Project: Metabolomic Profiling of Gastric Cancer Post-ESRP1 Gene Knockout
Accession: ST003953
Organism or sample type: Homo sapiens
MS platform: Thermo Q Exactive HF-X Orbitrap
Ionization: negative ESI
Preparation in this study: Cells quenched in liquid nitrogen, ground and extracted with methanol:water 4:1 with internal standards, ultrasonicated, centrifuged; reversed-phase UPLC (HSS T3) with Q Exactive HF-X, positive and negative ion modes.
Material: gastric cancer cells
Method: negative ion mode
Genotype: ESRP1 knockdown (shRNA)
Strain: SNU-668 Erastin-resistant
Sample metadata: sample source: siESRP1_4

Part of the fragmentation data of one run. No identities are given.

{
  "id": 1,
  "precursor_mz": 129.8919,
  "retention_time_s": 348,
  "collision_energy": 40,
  "peak_list": [[61.9872,80],[80.0562,55],[102.9878,162],[129.8920,1000]]
}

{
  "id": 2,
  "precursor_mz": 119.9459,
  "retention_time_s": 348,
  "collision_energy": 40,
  "peak_list": [[61.9873,1000],[76.9639,50],[92.9588,367],[93.9592,44]]
}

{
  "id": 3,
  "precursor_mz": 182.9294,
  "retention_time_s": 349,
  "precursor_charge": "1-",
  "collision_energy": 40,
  "peak_list": [[61.9873,1000],[182.9294,527]]
}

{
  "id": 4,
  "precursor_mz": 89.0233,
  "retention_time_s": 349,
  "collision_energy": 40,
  "peak_list": [[71.0126,27],[87.0076,21],[89.0233,1000]]
}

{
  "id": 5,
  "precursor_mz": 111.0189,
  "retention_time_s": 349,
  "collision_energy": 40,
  "peak_list": [[79.8069,131],[111.0191,1000]]
}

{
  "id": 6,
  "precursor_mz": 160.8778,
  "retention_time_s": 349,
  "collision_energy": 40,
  "peak_list": [[132.9806,1000]]
}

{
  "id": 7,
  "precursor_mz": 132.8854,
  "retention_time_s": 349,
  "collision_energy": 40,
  "peak_list": [[92.0240,37],[99.9243,29],[107.0348,17],[115.9191,22],[132.8853,1000]]
}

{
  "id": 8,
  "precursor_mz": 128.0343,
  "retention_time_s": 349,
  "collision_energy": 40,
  "peak_list": [[61.9873,157],[92.6997,133],[128.0345,1000]]
}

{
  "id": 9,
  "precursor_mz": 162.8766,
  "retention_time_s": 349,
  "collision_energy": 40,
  "peak_list": [[162.8384,1000],[162.8895,13]]
}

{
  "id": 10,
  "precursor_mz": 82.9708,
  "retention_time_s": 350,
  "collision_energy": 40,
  "peak_list": [[50.6924,856],[51.0260,741],[52.7848,768],[53.8292,880],[54.8449,652],[55.0173,849],[56.0372,720],[56.4100,820],[58.7968,760],[66.8735,794],[68.1996,714],[69.7945,855],[72.4918,760],[77.6413,857],[78.4005,791],[78.7341,823],[80.1408,1000]]
}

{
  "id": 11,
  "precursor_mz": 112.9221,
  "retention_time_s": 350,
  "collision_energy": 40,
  "peak_list": [[68.9950,114],[102.9886,122],[112.9221,1000]]
}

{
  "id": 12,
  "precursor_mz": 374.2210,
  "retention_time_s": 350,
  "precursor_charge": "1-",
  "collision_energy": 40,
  "peak_list": [[66.4025,566],[155.9090,622],[374.2241,1000]]
}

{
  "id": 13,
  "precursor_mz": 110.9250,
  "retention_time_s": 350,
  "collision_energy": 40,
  "peak_list": [[68.9942,87],[110.9249,1000]]
}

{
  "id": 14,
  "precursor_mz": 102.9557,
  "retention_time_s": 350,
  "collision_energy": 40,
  "peak_list": [[56.0636,344],[56.4585,330],[76.9637,465],[80.1356,362],[92.9591,1000]]
}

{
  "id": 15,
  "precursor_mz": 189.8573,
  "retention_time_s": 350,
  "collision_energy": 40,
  "peak_list": [[61.9872,157],[102.9471,49],[143.8643,1000],[143.9016,22],[144.8652,24],[145.8611,120],[154.9135,25],[161.8745,105],[163.8723,21],[189.8583,125]]
}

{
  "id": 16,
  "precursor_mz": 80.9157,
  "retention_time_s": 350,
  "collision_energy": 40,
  "peak_list": [[80.1394,14],[80.9157,1000]]
}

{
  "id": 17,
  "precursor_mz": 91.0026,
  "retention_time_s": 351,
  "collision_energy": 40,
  "peak_list": [[75.2101,1000]]
}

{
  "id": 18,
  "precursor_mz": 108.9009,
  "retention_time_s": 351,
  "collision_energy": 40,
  "peak_list": [[55.2937,453],[75.9045,521],[108.9008,1000]]
}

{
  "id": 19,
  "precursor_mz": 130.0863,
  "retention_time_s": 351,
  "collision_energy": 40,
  "peak_list": [[61.9874,132],[102.9875,220],[117.0938,97],[130.0864,1000]]
}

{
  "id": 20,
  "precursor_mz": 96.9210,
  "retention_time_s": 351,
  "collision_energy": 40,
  "peak_list": [[78.9579,1000],[96.9207,316]]
}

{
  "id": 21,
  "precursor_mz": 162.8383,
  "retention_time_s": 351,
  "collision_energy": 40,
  "peak_list": [[162.8383,1000],[162.8872,14],[162.9022,7]]
}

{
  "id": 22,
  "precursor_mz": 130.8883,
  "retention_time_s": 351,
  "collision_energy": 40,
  "peak_list": [[102.9876,10],[130.8883,1000]]
}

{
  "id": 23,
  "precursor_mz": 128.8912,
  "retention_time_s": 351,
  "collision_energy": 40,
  "peak_list": [[61.9876,9],[102.9871,14],[128.8913,1000]]
}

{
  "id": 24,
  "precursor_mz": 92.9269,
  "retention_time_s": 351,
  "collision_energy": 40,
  "peak_list": [[75.1267,24],[92.9269,1000]]
}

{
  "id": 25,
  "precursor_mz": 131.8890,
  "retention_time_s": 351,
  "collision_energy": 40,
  "peak_list": [[115.9195,98],[131.8888,1000]]
}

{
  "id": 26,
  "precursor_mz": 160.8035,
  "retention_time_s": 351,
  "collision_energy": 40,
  "peak_list": [[132.9802,1000]]
}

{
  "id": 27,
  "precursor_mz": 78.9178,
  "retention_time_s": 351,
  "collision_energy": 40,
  "peak_list": [[60.9708,15],[63.1278,11],[78.9178,1000]]
}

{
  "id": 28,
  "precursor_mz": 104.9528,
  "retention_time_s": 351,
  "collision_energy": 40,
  "peak_list": [[75.1080,310],[88.4463,255],[92.9585,1000],[94.9561,441]]
}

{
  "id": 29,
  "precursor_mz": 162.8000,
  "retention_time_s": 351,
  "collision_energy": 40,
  "peak_list": [[162.8384,1000],[162.8871,14],[162.9022,7]]
}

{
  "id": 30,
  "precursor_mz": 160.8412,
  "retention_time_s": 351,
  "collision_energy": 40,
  "peak_list": [[132.9803,9],[160.8413,1000]]
}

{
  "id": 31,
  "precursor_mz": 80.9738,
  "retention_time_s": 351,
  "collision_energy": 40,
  "peak_list": [[50.0621,909],[66.1236,1000]]
}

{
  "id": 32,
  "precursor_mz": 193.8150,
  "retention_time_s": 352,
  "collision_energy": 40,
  "peak_list": [[61.9872,53],[158.8457,96],[160.8412,1000],[193.8148,42]]
}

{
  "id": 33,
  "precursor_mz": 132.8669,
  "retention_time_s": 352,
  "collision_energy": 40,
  "peak_list": [[69.0672,40],[92.0238,53],[99.9253,61],[115.9200,40],[132.8664,1000]]
}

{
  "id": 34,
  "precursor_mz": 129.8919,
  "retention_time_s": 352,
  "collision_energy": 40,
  "peak_list": [[61.9871,73],[102.9873,104],[129.8919,1000]]
}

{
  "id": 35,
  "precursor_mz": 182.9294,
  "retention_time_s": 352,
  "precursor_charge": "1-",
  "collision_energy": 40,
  "peak_list": [[61.9873,1000],[182.9294,585]]
}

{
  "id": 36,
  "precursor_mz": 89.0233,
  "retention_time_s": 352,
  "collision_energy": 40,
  "peak_list": [[71.0126,35],[79.8843,8],[87.0074,17],[89.0233,1000]]
}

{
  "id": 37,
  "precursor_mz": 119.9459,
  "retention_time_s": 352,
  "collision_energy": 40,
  "peak_list": [[60.9620,26],[61.9873,1000],[92.9588,235],[119.9460,33]]
}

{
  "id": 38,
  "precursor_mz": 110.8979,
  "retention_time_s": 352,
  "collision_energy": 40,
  "peak_list": [[68.9947,720],[110.8980,1000]]
}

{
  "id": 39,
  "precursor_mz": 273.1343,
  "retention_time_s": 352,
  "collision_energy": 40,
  "peak_list": [[61.9873,312],[70.9981,78],[86.9929,75],[102.9873,80],[108.1254,44],[114.9878,256],[130.9827,587],[131.9837,85],[132.9782,41],[135.9399,82],[138.9191,60],[140.9168,81],[142.9155,45],[156.9095,93],[157.9074,1000],[158.9082,407],[158.9774,930],[159.9045,755],[159.9791,133],[160.8420,52],[160.9755,75],[201.0493,47],[216.8767,56],[225.8319,45]]
}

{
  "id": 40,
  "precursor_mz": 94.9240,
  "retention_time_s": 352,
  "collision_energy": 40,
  "peak_list": [[78.9579,372],[94.9238,1000]]
}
